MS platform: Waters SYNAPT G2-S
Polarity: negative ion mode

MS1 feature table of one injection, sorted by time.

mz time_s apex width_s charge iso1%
199.940 833 1.7e2 39 - -
437.851 833 1.5e2 33 - -
248.908 833 1.2e2 24 - -
492.804 837 1.1e3 33 1 19
149.908 837 8.7e2 60 - -
163.941 837 7.0e2 52 - -
465.846 837 6.5e2 71 - -
574.755 837 4.3e2 28 - -
595.696 837 3.3e2 39 - -
437.846 837 3.2e2 28 - -
205.934 837 3.2e2 33 - -
145.062 837 2.4e2 41 - -
340.862 837 1.7e2 33 - -
582.771 842 3.4e2 31 - -
478.769 842 3.3e2 43 - -
430.779 842 2.6e2 31 - -
331.861 842 2.6e2 44 - -
377.857 842 2.6e2 39 - -
508.766 842 2.6e2 24 - -
312.838 842 2.2e2 36 - -
303.912 842 2.1e2 44 - -
371.900 845 8.6e2 52 - -
650.760 845 3.0e2 28 - -
381.835 845 2.4e2 24 - -
426.804 845 1.5e2 49 - -
428.794 850 3.9e2 35 - -
309.869 850 2.4e2 67 - -
444.870 850 1.3e2 28 - -
392.781 853 5.4e2 33 - -
248.898 853 2.8e2 39 - -
270.890 853 1.1e2 36 - -
611.776 857 2.2e2 48 - -
161.893 857 1.6e2 31 - -
495.842 861 2.6e2 59 - -
303.846 861 2.2e2 31 - -
564.773 861 1.8e2 20 - -
409.843 865 1.9e2 31 - -
395.864 865 1.6e2 32 - -
260.865 865 1.3e2 21 - -
226.966 869 1.7e2 32 - -
248.900 873 3.5e2 36 - -
330.878 873 2.2e2 59 - -
379.854 877 1.0e2 28 - -
